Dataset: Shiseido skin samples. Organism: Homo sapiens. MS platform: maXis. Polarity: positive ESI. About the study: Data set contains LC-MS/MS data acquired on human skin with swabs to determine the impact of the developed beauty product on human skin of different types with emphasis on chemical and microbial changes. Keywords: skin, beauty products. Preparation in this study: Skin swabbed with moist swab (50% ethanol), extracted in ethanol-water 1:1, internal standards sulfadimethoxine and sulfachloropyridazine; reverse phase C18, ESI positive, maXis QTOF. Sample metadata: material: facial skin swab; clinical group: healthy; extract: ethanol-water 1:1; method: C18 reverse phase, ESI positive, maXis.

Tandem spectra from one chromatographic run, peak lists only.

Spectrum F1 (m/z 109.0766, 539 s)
strong (>30%): 109.076
weak (<5%): 93.115

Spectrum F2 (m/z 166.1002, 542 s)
strong (>30%): 166.100
medium (5-30%): 107.063 123.050 123.058 124.089 125.082 137.077 139.965 148.088 151.986
weak (<5%): 124.162

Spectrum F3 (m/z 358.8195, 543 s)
strong (>30%): 106.040 190.904 208.910 317.012 317.986
medium (5-30%): 106.091 191.901 300.084

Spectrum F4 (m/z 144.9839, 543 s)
strong (>30%): 121.969 144.981
medium (5-30%): 103.962 122.005 132.964

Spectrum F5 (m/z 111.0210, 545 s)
strong (>30%): 101.014 109.019

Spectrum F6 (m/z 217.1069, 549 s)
strong (>30%): 217.106
medium (5-30%): 80.950

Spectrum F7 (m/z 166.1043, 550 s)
strong (>30%): 110.067 124.087
medium (5-30%): 80.947 109.075 138.108

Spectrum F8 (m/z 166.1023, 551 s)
strong (>30%): 124.088
medium (5-30%): 125.088

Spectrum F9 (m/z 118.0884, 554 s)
strong (>30%): 101.023 118.087
medium (5-30%): 102.592

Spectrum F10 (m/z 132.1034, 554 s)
strong (>30%): 86.098 87.099 115.965 116.974 117.946 120.028 132.104

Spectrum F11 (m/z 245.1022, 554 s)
strong (>30%): 245.101
medium (5-30%): 99.079 201.140 217.145

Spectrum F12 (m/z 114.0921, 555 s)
strong (>30%): 114.091
medium (5-30%): 114.054

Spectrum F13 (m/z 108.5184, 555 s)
strong (>30%): 90.509 92.141
medium (5-30%): 90.549

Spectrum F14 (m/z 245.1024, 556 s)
strong (>30%): 124.085 125.977 139.977 203.994 216.119 222.999 229.134

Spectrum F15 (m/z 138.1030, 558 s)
strong (>30%): 97.076 138.100
medium (5-30%): 110.067

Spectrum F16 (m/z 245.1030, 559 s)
strong (>30%): 245.101
medium (5-30%): 207.208
weak (<5%): 198.983

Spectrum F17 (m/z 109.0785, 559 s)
strong (>30%): 109.076
medium (5-30%): 100.510
weak (<5%): 74.906

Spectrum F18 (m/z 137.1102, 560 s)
strong (>30%): 136.089 137.069 137.107
medium (5-30%): 137.265

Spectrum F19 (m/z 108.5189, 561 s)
strong (>30%): 99.515

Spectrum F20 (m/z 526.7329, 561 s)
strong (>30%): 190.905
medium (5-30%): 158.962 184.887 191.901 192.059 192.902 209.911 223.040 233.184 257.077 268.065 314.291 356.742 414.125 464.702 523.378
weak (<5%): 238.960 374.167 513.507

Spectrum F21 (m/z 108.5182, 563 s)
strong (>30%): 101.893

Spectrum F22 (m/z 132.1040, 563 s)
strong (>30%): 86.095 132.102
medium (5-30%): 114.957 119.964

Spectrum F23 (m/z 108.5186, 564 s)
strong (>30%): 100.013

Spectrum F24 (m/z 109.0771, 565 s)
strong (>30%): 109.073
medium (5-30%): 93.055

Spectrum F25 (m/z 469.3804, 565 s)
strong (>30%): 376.015 469.379
medium (5-30%): 107.956 157.086 190.972 205.057 213.046 252.878 284.816 332.963 343.223 358.109 398.101 453.487 462.983

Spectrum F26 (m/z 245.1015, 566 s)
strong (>30%): 114.054 148.085 155.064 177.045
medium (5-30%): 176.114

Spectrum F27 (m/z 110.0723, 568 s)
strong (>30%): 110.073
medium (5-30%): 93.043 98.959 100.077
weak (<5%): 100.945

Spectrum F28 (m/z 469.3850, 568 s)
strong (>30%): 255.072 269.079 271.118 287.175 368.203 403.935 420.786 451.329 451.364
medium (5-30%): 180.932 464.005 467.285

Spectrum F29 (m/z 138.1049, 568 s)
strong (>30%): 80.946 95.071 97.075
medium (5-30%): 95.057

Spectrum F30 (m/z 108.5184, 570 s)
strong (>30%): 107.965
